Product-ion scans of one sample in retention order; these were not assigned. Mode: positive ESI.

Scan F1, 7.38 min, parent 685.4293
m/z 141.8807 (I 191); m/z 214.1613 (I 174); m/z 215.1615 (I 294); m/z 216.0985 (I 152); m/z 217.1573 (I 191); m/z 217.1866 (I 145); m/z 249.1945 (I 149); m/z 273.1524 (I 166); m/z 277.0711 (I 159); m/z 285.2611 (I 152); m/z 302.2147 (I 163); m/z 318.1629 (I 170); m/z 332.8960 (I 166); m/z 376.1697 (I 191); m/z 378.3578 (I 159); m/z 380.0555 (I 188); m/z 385.1479 (I 152); m/z 417.2549 (I 170); m/z 430.2924 (I 202); m/z 431.2095 (I 174); m/z 471.9955 (I 177); m/z 496.2912 (I 149); m/z 498.3189 (I 152); m/z 516.7123 (I 184); m/z 517.2436 (I 184); m/z 606.4482 (I 227); m/z 607.4339 (I 191); m/z 685.4365 (I 999)

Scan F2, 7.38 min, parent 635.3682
m/z 91.0512 (I 395); m/z 105.0680 (I 354); m/z 135.0007 (I 371); m/z 151.0403 (I 435); m/z 161.1071 (I 491); m/z 172.0860 (I 346); m/z 205.0899 (I 378); m/z 233.0843 (I 451); m/z 249.1129 (I 346); m/z 282.1466 (I 419); m/z 301.2084 (I 427); m/z 312.2188 (I 443); m/z 331.2148 (I 362); m/z 351.1523 (I 475); m/z 399.1715 (I 411); m/z 463.2257 (I 797); m/z 464.2654 (I 435); m/z 496.2948 (I 371); m/z 503.2810 (I 354); m/z 520.2883 (I 467); m/z 572.3737 (I 797); m/z 575.3500 (I 459); m/z 593.4557 (I 644); m/z 625.4264 (I 475); m/z 632.4078 (I 507); m/z 633.3479 (I 395); m/z 633.4166 (I 999); m/z 633.5558 (I 427)

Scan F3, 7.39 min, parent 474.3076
m/z 119.0778 (I 72); m/z 136.9548 (I 76); m/z 137.0107 (I 63); m/z 174.0303 (I 71); m/z 188.1060 (I 61); m/z 205.9772 (I 95); m/z 222.0712 (I 63); m/z 230.0853 (I 59); m/z 235.0421 (I 73); m/z 250.0625 (I 999); m/z 251.0693 (I 90); m/z 264.1418 (I 65); m/z 304.3624 (I 63); m/z 305.9340 (I 59); m/z 306.1227 (I 808); m/z 307.1315 (I 265); m/z 307.1676 (I 74); m/z 333.3098 (I 63); m/z 345.1320 (I 80); m/z 362.1850 (I 871); m/z 363.1926 (I 443); m/z 412.9681 (I 67); m/z 418.2453 (I 94); m/z 419.2496 (I 67); m/z 457.3391 (I 74); m/z 471.3643 (I 262); m/z 472.3814 (I 101); m/z 474.3027 (I 69)

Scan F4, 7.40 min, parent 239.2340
m/z 72.0163 (I 759); m/z 117.0707 (I 555); m/z 117.9597 (I 833); m/z 153.0626 (I 666); m/z 156.9881 (I 740); m/z 167.0706 (I 814); m/z 168.0869 (I 870); m/z 169.0710 (I 574); m/z 171.1069 (I 999); m/z 180.0749 (I 796); m/z 180.8209 (I 370); m/z 181.0806 (I 796); m/z 183.1031 (I 611); m/z 192.0934 (I 759); m/z 196.1119 (I 592); m/z 197.1190 (I 814); m/z 199.1194 (I 703); m/z 209.1084 (I 185); m/z 210.1083 (I 647); m/z 221.1141 (I 407); m/z 223.1402 (I 980)

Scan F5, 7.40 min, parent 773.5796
m/z 69.0692 (I 176); m/z 142.0775 (I 155); m/z 158.9694 (I 162); m/z 179.9948 (I 165); m/z 219.1735 (I 999); m/z 220.1740 (I 313); m/z 226.9532 (I 165); m/z 247.1093 (I 194); m/z 267.0092 (I 176); m/z 277.1703 (I 180); m/z 297.2375 (I 158); m/z 301.1312 (I 183); m/z 307.2130 (I 183); m/z 344.1638 (I 172); m/z 407.3610 (I 205); m/z 454.2964 (I 176); m/z 456.2984 (I 158); m/z 473.7740 (I 190); m/z 475.0659 (I 169); m/z 496.2936 (I 542); m/z 509.3339 (I 180); m/z 511.3453 (I 172); m/z 518.9811 (I 212); m/z 519.2668 (I 162); m/z 529.1420 (I 194); m/z 710.3393 (I 169); m/z 771.4685 (I 241); m/z 773.5895 (I 762)

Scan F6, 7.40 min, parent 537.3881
m/z 91.0549 (I 72); m/z 151.1405 (I 71); m/z 163.1168 (I 66); m/z 166.1252 (I 77); m/z 169.1972 (I 71); m/z 175.9878 (I 72); m/z 201.8672 (I 78); m/z 226.1803 (I 78); m/z 236.8276 (I 65); m/z 239.1582 (I 61); m/z 242.0882 (I 74); m/z 272.9088 (I 72); m/z 306.1151 (I 66); m/z 362.1843 (I 66); m/z 365.1830 (I 69); m/z 391.3008 (I 65); m/z 412.2566 (I 88); m/z 462.2558 (I 79); m/z 485.4033 (I 66); m/z 493.3299 (I 68); m/z 495.3564 (I 88); m/z 496.1718 (I 64); m/z 496.2924 (I 999); m/z 497.2960 (I 585); m/z 497.3578 (I 65); m/z 498.3029 (I 134); m/z 535.3991 (I 108); m/z 537.3934 (I 238)

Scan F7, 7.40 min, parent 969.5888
m/z 198.8582 (I 85); m/z 250.1788 (I 85); m/z 303.1448 (I 87); m/z 310.2171 (I 98); m/z 315.0808 (I 96); m/z 338.2116 (I 83); m/z 367.7511 (I 83); m/z 387.4400 (I 91); m/z 397.9632 (I 91); m/z 401.1341 (I 100); m/z 414.2756 (I 94); m/z 417.1489 (I 102); m/z 423.2117 (I 87); m/z 465.3549 (I 107); m/z 476.1728 (I 96); m/z 479.4533 (I 87); m/z 486.3817 (I 100); m/z 496.2925 (I 999); m/z 497.2970 (I 400); m/z 497.3871 (I 87); m/z 498.3086 (I 220); m/z 499.2998 (I 89); m/z 505.3955 (I 85); m/z 584.3553 (I 83); m/z 589.2782 (I 81); m/z 603.3930 (I 81); m/z 633.3154 (I 94); m/z 698.8165 (I 83)

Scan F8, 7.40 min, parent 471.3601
m/z 132.9799 (I 158); m/z 133.0947 (I 162); m/z 149.1066 (I 198); m/z 150.9301 (I 172); m/z 151.9712 (I 151); m/z 174.0313 (I 237); m/z 175.9033 (I 172); m/z 184.1145 (I 165); m/z 185.1286 (I 155); m/z 186.8850 (I 165); m/z 205.0783 (I 155); m/z 240.1750 (I 176); m/z 242.1192 (I 147); m/z 249.9899 (I 158); m/z 250.0616 (I 848); m/z 260.1843 (I 180); m/z 276.2002 (I 194); m/z 283.2240 (I 180); m/z 303.2993 (I 147); m/z 306.1258 (I 999); m/z 307.1225 (I 280); m/z 324.1725 (I 169); m/z 351.1520 (I 158); m/z 362.1842 (I 959); m/z 363.1958 (I 536); m/z 363.2306 (I 151); m/z 468.4472 (I 147); m/z 471.3599 (I 794)

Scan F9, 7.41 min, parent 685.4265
m/z 128.1337 (I 154); m/z 134.0932 (I 239); m/z 172.0885 (I 202); m/z 205.1125 (I 190); m/z 210.1256 (I 162); m/z 249.0624 (I 166); m/z 255.2349 (I 210); m/z 270.0392 (I 182); m/z 281.1443 (I 174); m/z 283.2642 (I 162); m/z 296.1815 (I 158); m/z 315.2045 (I 170); m/z 379.7138 (I 166); m/z 383.2827 (I 154); m/z 423.2035 (I 162); m/z 442.2191 (I 154); m/z 451.2766 (I 174); m/z 486.2105 (I 166); m/z 523.9763 (I 194); m/z 547.4004 (I 170); m/z 553.5740 (I 166); m/z 618.5211 (I 162); m/z 629.4056 (I 275); m/z 662.6034 (I 226); m/z 663.3978 (I 166); m/z 683.3958 (I 194); m/z 683.4346 (I 182); m/z 685.4338 (I 999)

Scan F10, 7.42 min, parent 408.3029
m/z 108.0388 (I 323); m/z 119.0040 (I 288); m/z 122.0984 (I 306); m/z 127.0388 (I 247); m/z 136.0688 (I 264); m/z 137.0877 (I 253); m/z 150.0928 (I 347); m/z 151.0990 (I 294); m/z 164.1073 (I 235); m/z 178.1185 (I 752); m/z 184.0200 (I 253); m/z 189.1202 (I 311); m/z 194.0932 (I 259); m/z 196.0586 (I 229); m/z 208.1597 (I 300); m/z 216.1816 (I 294); m/z 221.1882 (I 229); m/z 231.2766 (I 341); m/z 246.0342 (I 306); m/z 250.1741 (I 999); m/z 251.1589 (I 241); m/z 253.0108 (I 247); m/z 266.1579 (I 229); m/z 270.1702 (I 241); m/z 291.0351 (I 235); m/z 307.1224 (I 317); m/z 308.1977 (I 364); m/z 406.3133 (I 241)

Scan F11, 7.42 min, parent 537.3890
m/z 110.1072 (I 311); m/z 119.0822 (I 237); m/z 129.9857 (I 228); m/z 133.9780 (I 232); m/z 136.0828 (I 213); m/z 156.1712 (I 208); m/z 184.8808 (I 208); m/z 185.1071 (I 257); m/z 232.1704 (I 223); m/z 249.0405 (I 257); m/z 257.1848 (I 267); m/z 269.8693 (I 242); m/z 285.8126 (I 218); m/z 318.6986 (I 242); m/z 335.2278 (I 213); m/z 363.7772 (I 228); m/z 369.2165 (I 262); m/z 379.8187 (I 326); m/z 395.0898 (I 223); m/z 402.3071 (I 223); m/z 403.2499 (I 213); m/z 496.2973 (I 999); m/z 497.2952 (I 252); m/z 498.3017 (I 213); m/z 523.5302 (I 282); m/z 534.3378 (I 267); m/z 535.3860 (I 376); m/z 537.3954 (I 821)

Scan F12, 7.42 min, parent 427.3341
m/z 122.1050 (I 114); m/z 139.1509 (I 108); m/z 147.1029 (I 114); m/z 184.8797 (I 128); m/z 186.0561 (I 116); m/z 191.1182 (I 99); m/z 206.1144 (I 122); m/z 210.1171 (I 131); m/z 222.8075 (I 119); m/z 226.9593 (I 114); m/z 255.2668 (I 97); m/z 263.1078 (I 91); m/z 285.1535 (I 102); m/z 311.2804 (I 224); m/z 319.7156 (I 105); m/z 326.1431 (I 133); m/z 326.2976 (I 97); m/z 340.3896 (I 114); m/z 342.2466 (I 122); m/z 351.1186 (I 187); m/z 370.1638 (I 99); m/z 371.3480 (I 119); m/z 383.2516 (I 111); m/z 408.0966 (I 128); m/z 408.2977 (I 128); m/z 408.9093 (I 114); m/z 425.3101 (I 139); m/z 427.3362 (I 999)

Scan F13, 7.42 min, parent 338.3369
m/z 97.1008 (I 333); m/z 106.0680 (I 349); m/z 109.1007 (I 463); m/z 111.1162 (I 398); m/z 127.1623 (I 536); m/z 136.8664 (I 292); m/z 137.1366 (I 430); m/z 143.0924 (I 357); m/z 149.1286 (I 439); m/z 150.1292 (I 390); m/z 156.1339 (I 349); m/z 160.9052 (I 349); m/z 175.1202 (I 999); m/z 180.0269 (I 374); m/z 182.1859 (I 357); m/z 185.1207 (I 333); m/z 198.0312 (I 292); m/z 208.2114 (I 325); m/z 211.1310 (I 341); m/z 212.1474 (I 317); m/z 223.1939 (I 349); m/z 251.1432 (I 414); m/z 265.1749 (I 341); m/z 298.2302 (I 366); m/z 312.1624 (I 292); m/z 318.1481 (I 341); m/z 323.2237 (I 292); m/z 324.1332 (I 292)

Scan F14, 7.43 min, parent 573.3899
m/z 161.1275 (I 840); m/z 182.8931 (I 959); m/z 186.8878 (I 899); m/z 206.1801 (I 999); m/z 219.1887 (I 899); m/z 227.1243 (I 799); m/z 240.9531 (I 639); m/z 243.8412 (I 679); m/z 284.8141 (I 759); m/z 317.1583 (I 679); m/z 335.2023 (I 859); m/z 354.2060 (I 819); m/z 363.1928 (I 659); m/z 371.1585 (I 799); m/z 387.0602 (I 840); m/z 387.2756 (I 639); m/z 417.3564 (I 679); m/z 445.0785 (I 999); m/z 460.2169 (I 779); m/z 462.2474 (I 719); m/z 522.5196 (I 679); m/z 525.5450 (I 659); m/z 544.3825 (I 739); m/z 551.8008 (I 679); m/z 553.4760 (I 979); m/z 560.5175 (I 699); m/z 571.3743 (I 699); m/z 571.4866 (I 719)

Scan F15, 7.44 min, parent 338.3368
m/z 57.0661 (I 637); m/z 90.0812 (I 861); m/z 99.8779 (I 637); m/z 106.0612 (I 689); m/z 109.0403 (I 999); m/z 114.0856 (I 517); m/z 135.1185 (I 603); m/z 138.0237 (I 758); m/z 142.1248 (I 655); m/z 143.1256 (I 620); m/z 175.1211 (I 930); m/z 185.1124 (I 706); m/z 186.1211 (I 896); m/z 189.1556 (I 500); m/z 198.1178 (I 775); m/z 202.0708 (I 913); m/z 207.1958 (I 603); m/z 210.1169 (I 586); m/z 213.1456 (I 500); m/z 233.0840 (I 551); m/z 239.8080 (I 775); m/z 244.1053 (I 620); m/z 256.2438 (I 551); m/z 265.1779 (I 465); m/z 296.1950 (I 534); m/z 296.3303 (I 827); m/z 336.2340 (I 482); m/z 336.2997 (I 620)

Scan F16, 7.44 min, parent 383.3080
m/z 57.0864 (I 52); m/z 124.1124 (I 406); m/z 131.0793 (I 427); m/z 135.1138 (I 489); m/z 148.0705 (I 448); m/z 149.1333 (I 437); m/z 151.1429 (I 156); m/z 169.8580 (I 448); m/z 181.1019 (I 333); m/z 189.0981 (I 448); m/z 215.1758 (I 312); m/z 227.0941 (I 281); m/z 242.1531 (I 448); m/z 253.1816 (I 500); m/z 258.2231 (I 489); m/z 277.1867 (I 479); m/z 281.0974 (I 448); m/z 281.1942 (I 208); m/z 285.3145 (I 416); m/z 291.1979 (I 270); m/z 300.1096 (I 354); m/z 311.2028 (I 312); m/z 321.0834 (I 250); m/z 342.8615 (I 198); m/z 350.1380 (I 219); m/z 350.2684 (I 343); m/z 365.0307 (I 250); m/z 383.3110 (I 999)

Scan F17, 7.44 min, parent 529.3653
m/z 119.0169 (I 147); m/z 124.0791 (I 107); m/z 139.0381 (I 113); m/z 143.0280 (I 139); m/z 156.9481 (I 133); m/z 184.8876 (I 115); m/z 230.0823 (I 101); m/z 231.2007 (I 107); m/z 249.1251 (I 127); m/z 256.1068 (I 130); m/z 258.2280 (I 153); m/z 265.1325 (I 153); m/z 269.1437 (I 113); m/z 277.9826 (I 115); m/z 288.8624 (I 115); m/z 314.7557 (I 130); m/z 317.2041 (I 136); m/z 322.6654 (I 127); m/z 333.0735 (I 101); m/z 343.3297 (I 101); m/z 382.1960 (I 162); m/z 457.3388 (I 113); m/z 499.2614 (I 113); m/z 526.2938 (I 110); m/z 526.3658 (I 115); m/z 527.4211 (I 214); m/z 527.4961 (I 139); m/z 529.3632 (I 999)

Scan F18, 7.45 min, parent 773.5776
m/z 173.0506 (I 173); m/z 194.1069 (I 212); m/z 200.8560 (I 205); m/z 204.1472 (I 197); m/z 215.0824 (I 189); m/z 219.1710 (I 999); m/z 220.1691 (I 370); m/z 226.9531 (I 205); m/z 288.2605 (I 173); m/z 292.6806 (I 169); m/z 293.1780 (I 177); m/z 303.1670 (I 165); m/z 304.1671 (I 208); m/z 309.0576 (I 165); m/z 369.2985 (I 205); m/z 374.3069 (I 177); m/z 383.2183 (I 193); m/z 415.9990 (I 157); m/z 438.3057 (I 181); m/z 441.2902 (I 201); m/z 450.3551 (I 161); m/z 483.1692 (I 157); m/z 514.1765 (I 177); m/z 557.4722 (I 173); m/z 669.9448 (I 181); m/z 715.4727 (I 169); m/z 771.4590 (I 319); m/z 771.9910 (I 161)

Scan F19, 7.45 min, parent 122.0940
m/z 103.9510 (I 376); m/z 106.0622 (I 999); m/z 107.0684 (I 365); m/z 108.0772 (I 451)

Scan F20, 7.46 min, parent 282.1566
m/z 89.9169 (I 149); m/z 106.0720 (I 235); m/z 107.0512 (I 533); m/z 107.0850 (I 143); m/z 115.0550 (I 152); m/z 117.0617 (I 146); m/z 119.0495 (I 143); m/z 123.0866 (I 146); m/z 134.0908 (I 146); m/z 135.0833 (I 155); m/z 142.0750 (I 187); m/z 145.0633 (I 197); m/z 146.0911 (I 146); m/z 170.0967 (I 171); m/z 171.8404 (I 228); m/z 179.0803 (I 187); m/z 181.0712 (I 146); m/z 181.0912 (I 162); m/z 182.0645 (I 162); m/z 183.0680 (I 244); m/z 195.1001 (I 146); m/z 197.0994 (I 178); m/z 226.0940 (I 999); m/z 228.0910 (I 149); m/z 238.1034 (I 171); m/z 252.1053 (I 197); m/z 266.1330 (I 206); m/z 268.0998 (I 149)

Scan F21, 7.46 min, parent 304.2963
m/z 49.0177 (I 320); m/z 61.9447 (I 306); m/z 75.0474 (I 291); m/z 82.9548 (I 209); m/z 84.0790 (I 119); m/z 91.0498 (I 611); m/z 115.9620 (I 380); m/z 121.0800 (I 358); m/z 126.9737 (I 328); m/z 135.0814 (I 298); m/z 190.1232 (I 268); m/z 196.9764 (I 253); m/z 202.9687 (I 298); m/z 204.1700 (I 291); m/z 209.9986 (I 373); m/z 212.2381 (I 708); m/z 213.0991 (I 328); m/z 213.2357 (I 358); m/z 228.1691 (I 164); m/z 230.1471 (I 328); m/z 231.1507 (I 313); m/z 232.1611 (I 224); m/z 241.1135 (I 395); m/z 244.1364 (I 268); m/z 246.1836 (I 738); m/z 247.2040 (I 313); m/z 288.2403 (I 209); m/z 302.2458 (I 999)

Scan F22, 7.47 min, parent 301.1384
m/z 91.0529 (I 229); m/z 122.0741 (I 328); m/z 122.0917 (I 166); m/z 132.0771 (I 208); m/z 143.0304 (I 245); m/z 145.0992 (I 239); m/z 158.0997 (I 260); m/z 161.9444 (I 187); m/z 170.1009 (I 219); m/z 184.1131 (I 213); m/z 185.1218 (I 203); m/z 188.1059 (I 250); m/z 193.0711 (I 172); m/z 197.1189 (I 172); m/z 198.1262 (I 385); m/z 202.8780 (I 177); m/z 212.2357 (I 265); m/z 216.1380 (I 219); m/z 231.1705 (I 182); m/z 239.9929 (I 270); m/z 240.1348 (I 234); m/z 241.1383 (I 260); m/z 246.1791 (I 999); m/z 256.1897 (I 177); m/z 284.1997 (I 234); m/z 286.2062 (I 208); m/z 299.1587 (I 270); m/z 299.2017 (I 182)

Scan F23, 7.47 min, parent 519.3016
m/z 106.0761 (I 333); m/z 109.0993 (I 341); m/z 143.0185 (I 349); m/z 156.0790 (I 310); m/z 161.1021 (I 356); m/z 173.1397 (I 325); m/z 185.8849 (I 310); m/z 189.1611 (I 426); m/z 198.1458 (I 318); m/z 220.0941 (I 318); m/z 235.8605 (I 380); m/z 243.1298 (I 999); m/z 254.7580 (I 403); m/z 267.0546 (I 403); m/z 299.1552 (I 356); m/z 304.0498 (I 403); m/z 311.1958 (I 403); m/z 329.1295 (I 387); m/z 332.1334 (I 457); m/z 332.1878 (I 364); m/z 391.3360 (I 318); m/z 416.3685 (I 318); m/z 467.3018 (I 410); m/z 479.3160 (I 333); m/z 479.3659 (I 356); m/z 482.2421 (I 341); m/z 516.3417 (I 341); m/z 519.3055 (I 503)

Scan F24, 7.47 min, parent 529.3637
m/z 89.0752 (I 366); m/z 96.0893 (I 350); m/z 99.0402 (I 308); m/z 104.9964 (I 350); m/z 117.0685 (I 433); m/z 131.0816 (I 333); m/z 133.0685 (I 450); m/z 204.0505 (I 350); m/z 243.2074 (I 366); m/z 247.2312 (I 391); m/z 263.0527 (I 308); m/z 285.9739 (I 433); m/z 358.2592 (I 408); m/z 370.2783 (I 433); m/z 372.0652 (I 308); m/z 393.3546 (I 325); m/z 410.2624 (I 341); m/z 455.3574 (I 325); m/z 484.4957 (I 366); m/z 485.3734 (I 350); m/z 489.3005 (I 358); m/z 491.3059 (I 333); m/z 509.4260 (I 491); m/z 527.3210 (I 366); m/z 527.3917 (I 566); m/z 527.4299 (I 741); m/z 527.5359 (I 333); m/z 529.3622 (I 999)

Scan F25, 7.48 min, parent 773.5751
m/z 129.9878 (I 337); m/z 158.9668 (I 149); m/z 196.8898 (I 135); m/z 204.1500 (I 253); m/z 219.1740 (I 999); m/z 220.1764 (I 146); m/z 226.1472 (I 128); m/z 243.9405 (I 163); m/z 250.1377 (I 128); m/z 284.8206 (I 146); m/z 292.1769 (I 163); m/z 294.1501 (I 142); m/z 305.1754 (I 149); m/z 382.9552 (I 135); m/z 396.8163 (I 153); m/z 399.3261 (I 139); m/z 400.2494 (I 128); m/z 411.3153 (I 146); m/z 412.1917 (I 135); m/z 413.2592 (I 170); m/z 456.1818 (I 132); m/z 466.8071 (I 166); m/z 509.3363 (I 153); m/z 683.1152 (I 177); m/z 699.7478 (I 135); m/z 729.5057 (I 153); m/z 771.4489 (I 184); m/z 771.4833 (I 208)

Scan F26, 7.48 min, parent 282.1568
m/z 47.0384 (I 263); m/z 90.8822 (I 302); m/z 92.0491 (I 357); m/z 104.0686 (I 307); m/z 106.0496 (I 291); m/z 107.0550 (I 417); m/z 120.0521 (I 582); m/z 123.0817 (I 302); m/z 125.0679 (I 280); m/z 154.0628 (I 549); m/z 156.0743 (I 263); m/z 174.9781 (I 324); m/z 180.0751 (I 423); m/z 182.0931 (I 324); m/z 183.0670 (I 768); m/z 195.0990 (I 274); m/z 197.0757 (I 368); m/z 197.1112 (I 285); m/z 210.1287 (I 368); m/z 212.1126 (I 527); m/z 220.1003 (I 285); m/z 221.0966 (I 274); m/z 226.0949 (I 999); m/z 227.0961 (I 329); m/z 238.1265 (I 329); m/z 239.1042 (I 291); m/z 240.1758 (I 296); m/z 282.1593 (I 434)

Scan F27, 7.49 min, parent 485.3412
m/z 106.0619 (I 94); m/z 133.0627 (I 111); m/z 137.1297 (I 63); m/z 144.0273 (I 68); m/z 153.1268 (I 72); m/z 164.9039 (I 91); m/z 177.0351 (I 84); m/z 184.8878 (I 92); m/z 198.1797 (I 77); m/z 205.0956 (I 65); m/z 226.0039 (I 75); m/z 232.1523 (I 63); m/z 241.2004 (I 91); m/z 253.0552 (I 68); m/z 265.1912 (I 70); m/z 267.1363 (I 75); m/z 290.1632 (I 62); m/z 311.2945 (I 63); m/z 338.2558 (I 63); m/z 360.2629 (I 63); m/z 430.2388 (I 79); m/z 453.3343 (I 80); m/z 469.3614 (I 72); m/z 482.2366 (I 75); m/z 482.3607 (I 67); m/z 482.7149 (I 65); m/z 483.2748 (I 87); m/z 485.3431 (I 999)

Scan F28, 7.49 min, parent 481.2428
m/z 142.0871 (I 452); m/z 171.1265 (I 418); m/z 175.1229 (I 367); m/z 177.1225 (I 299); m/z 185.1315 (I 461); m/z 188.0816 (I 299); m/z 189.1230 (I 470); m/z 189.1860 (I 265); m/z 212.8264 (I 333); m/z 213.0791 (I 282); m/z 255.1207 (I 248); m/z 275.0907 (I 256); m/z 284.1495 (I 350); m/z 291.8032 (I 427); m/z 292.1229 (I 341); m/z 305.1688 (I 248); m/z 308.1454 (I 290); m/z 313.1444 (I 341); m/z 377.2347 (I 299); m/z 383.1817 (I 273); m/z 435.2862 (I 273); m/z 437.3026 (I 299); m/z 441.3033 (I 410); m/z 445.3055 (I 299); m/z 465.4369 (I 265); m/z 478.2124 (I 282); m/z 479.3271 (I 273); m/z 481.2491 (I 999)

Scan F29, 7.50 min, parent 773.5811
m/z 108.0844 (I 166); m/z 121.1042 (I 185); m/z 135.0955 (I 166); m/z 147.0745 (I 151); m/z 148.0538 (I 173); m/z 177.1172 (I 166); m/z 184.1686 (I 173); m/z 184.8824 (I 158); m/z 194.9927 (I 151); m/z 219.1715 (I 886); m/z 220.1785 (I 290); m/z 229.1416 (I 189); m/z 261.0553 (I 151); m/z 266.1580 (I 151); m/z 272.0515 (I 170); m/z 305.1758 (I 177); m/z 313.1973 (I 158); m/z 330.2394 (I 185); m/z 339.8391 (I 204); m/z 467.3799 (I 143); m/z 551.3289 (I 155); m/z 757.5815 (I 147); m/z 761.3554 (I 162); m/z 771.4499 (I 215); m/z 771.4822 (I 241); m/z 771.5298 (I 170); m/z 771.5504 (I 196); m/z 773.5839 (I 999)

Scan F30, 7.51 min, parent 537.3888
m/z 49.9024 (I 102); m/z 108.0908 (I 88); m/z 133.1063 (I 96); m/z 136.8594 (I 110); m/z 145.1042 (I 90); m/z 151.0746 (I 94); m/z 159.0775 (I 84); m/z 175.1521 (I 102); m/z 196.1005 (I 94); m/z 213.2214 (I 82); m/z 227.0433 (I 108); m/z 252.1315 (I 106); m/z 260.7820 (I 84); m/z 268.1783 (I 100); m/z 269.8563 (I 98); m/z 315.3002 (I 84); m/z 326.8193 (I 86); m/z 363.1891 (I 92); m/z 381.7997 (I 82); m/z 385.4291 (I 86); m/z 422.2176 (I 88); m/z 426.2269 (I 84); m/z 427.2507 (I 100); m/z 469.7710 (I 106); m/z 494.3549 (I 84); m/z 533.3584 (I 92); m/z 535.3152 (I 92); m/z 537.3917 (I 999)

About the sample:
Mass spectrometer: maXis
Dose: 10 µM
Extract: methanol
Run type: standard
Title: NIH Pharmacologically Active Library
